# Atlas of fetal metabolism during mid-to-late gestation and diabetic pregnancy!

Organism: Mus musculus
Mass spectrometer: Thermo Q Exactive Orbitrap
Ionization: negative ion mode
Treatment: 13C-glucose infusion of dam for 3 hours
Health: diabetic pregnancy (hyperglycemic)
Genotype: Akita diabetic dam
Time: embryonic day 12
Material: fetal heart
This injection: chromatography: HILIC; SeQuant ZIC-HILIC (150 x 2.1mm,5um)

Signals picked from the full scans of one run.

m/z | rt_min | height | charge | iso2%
227.0550 | 4.23 | 2.5e4 | - | -
219.0763 | 4.23 | 2.3e4 | - | -
166.0647 | 4.23 | 1.8e4 | - | -
226.0823 | 4.28 | 9.1e4 | - | -
155.0335 | 4.28 | 8.4e4 | - | -
181.0162 | 4.28 | 7.7e4 | - | -
78.9940 | 4.28 | 6.4e4 | - | -
89.0098 | 4.28 | 5.6e4 | - | -
89.0365 | 4.28 | 4.5e4 | - | -
149.0544 | 4.28 | 2.7e4 | - | -
236.0926 | 4.28 | 2.6e4 | - | -
222.0761 | 4.28 | 2.6e4 | - | -
114.9566 | 4.28 | 2.1e4 | - | -
211.0601 | 4.28 | 1.8e4 | - | -
239.0915 | 4.28 | 1.8e4 | - | -
224.9981 | 4.28 | 1.3e4 | - | -
116.0338 | 4.34 | 1.7e5 | - | -
339.0491 | 4.34 | 1.6e5 | - | -
89.0460 | 4.34 | 1.6e5 | - | -
89.0272 | 4.34 | 1.2e5 | - | -
135.0299 | 4.34 | 1.2e5 | - | -
185.0805 | 4.34 | 1.2e5 | - | -
306.0676 | 4.34 | 8.0e4 | - | -
396.0706 | 4.34 | 7.6e4 | - | -
149.0440 | 4.34 | 7.0e4 | - | -
170.1001 | 4.34 | 4.5e4 | - | -
96.9756 | 4.34 | 4.1e4 | - | -
226.1075 | 4.34 | 3.4e4 | - | -
118.0495 | 4.34 | 3.3e4 | - | -
259.1179 | 4.34 | 3.3e4 | - | -
284.0236 | 4.34 | 3.2e4 | - | -
134.9718 | 4.34 | 3.0e4 | - | -
195.0863 | 4.34 | 2.7e4 | - | -
313.0703 | 4.34 | 2.6e4 | - | -
182.9466 | 4.34 | 2.6e4 | - | -
183.0302 | 4.34 | 2.4e4 | - | -
187.0236 | 4.34 | 2.3e4 | - | -
310.1288 | 4.34 | 2.1e4 | - | -
211.0965 | 4.34 | 1.9e4 | - | -
175.0235 | 4.34 | 1.9e4 | - | -
183.1013 | 4.34 | 1.8e4 | - | -
199.0600 | 4.34 | 1.6e4 | - | -
197.0208 | 4.39 | 1.6e5 | - | -
133.0489 | 4.39 | 1.5e5 | - | -
161.0441 | 4.39 | 1.4e5 | - | -
173.9828 | 4.39 | 4.5e4 | - | -
372.1037 | 4.39 | 3.9e4 | - | -
100.0515 | 4.39 | 3.8e4 | - | -
130.0690 | 4.39 | 3.7e4 | - | -
291.0397 | 4.39 | 2.8e4 | - | -
122.0709 | 4.39 | 2.2e4 | - | -
125.0454 | 4.39 | 2.1e4 | - | -
207.0763 | 4.44 | 1.5e5 | 1 | -
270.1011 | 4.44 | 1.2e5 | - | -
348.0901 | 4.44 | 6.9e4 | - | -
448.1744 | 4.44 | 3.2e4 | - | -
150.0158 | 4.44 | 3.1e4 | - | -
142.9946 | 4.44 | 3.0e4 | - | -
363.0895 | 4.44 | 2.9e4 | - | -
202.1152 | 4.44 | 2.6e4 | - | -
121.0235 | 4.44 | 2.3e4 | - | -
286.0901 | 4.44 | 2.2e4 | - | -
144.0441 | 4.44 | 1.8e4 | - | -
100.0210 | 4.44 | 1.6e4 | - | -
121.0637 | 4.44 | 1.5e4 | - | -
193.0705 | 4.49 | 8.1e4 | - | -
308.0722 | 4.49 | 6.6e4 | - | -
213.0116 | 4.49 | 3.9e4 | - | -
248.0790 | 4.49 | 1.8e4 | - | -
131.0829 | 4.49 | 1.7e4 | - | -
160.1239 | 4.49 | 1.5e4 | - | -
280.0778 | 4.54 | 1.7e5 | 1 | 21
220.0919 | 4.54 | 1.1e5 | - | -
236.9789 | 4.54 | 1.0e5 | - | -
251.0311 | 4.54 | 8.2e4 | - | -
179.9572 | 4.54 | 6.7e4 | - | -
300.1192 | 4.54 | 6.1e4 | - | -
281.0980 | 4.54 | 5.2e4 | - | -
302.0348 | 4.54 | 5.1e4 | - | -
342.1205 | 4.54 | 4.4e4 | - | -
196.0715 | 4.54 | 4.2e4 | - | -
361.0908 | 4.54 | 3.4e4 | - | -
531.2139 | 4.54 | 2.9e4 | - | -
162.9386 | 4.54 | 2.6e4 | - | -
235.9527 | 4.54 | 1.7e4 | - | -
449.1766 | 4.54 | 1.7e4 | - | -
411.1258 | 4.54 | 1.7e4 | - | -
160.0965 | 4.60 | 2.3e5 | 1 | -
152.0086 | 4.60 | 2.1e5 | - | -
328.0987 | 4.60 | 2.0e5 | - | -
103.0134 | 4.60 | 1.6e5 | - | -
350.0804 | 4.60 | 6.6e4 | - | -
136.0059 | 4.60 | 6.6e4 | - | -
101.9794 | 4.60 | 5.2e4 | - | -
123.9873 | 4.60 | 5.0e4 | - | -
265.1034 | 4.60 | 4.9e4 | - | -
205.0818 | 4.60 | 4.1e4 | - | -
358.0528 | 4.60 | 4.0e4 | - | -
161.0918 | 4.60 | 3.9e4 | - | -
444.1974 | 4.60 | 3.8e4 | - | -
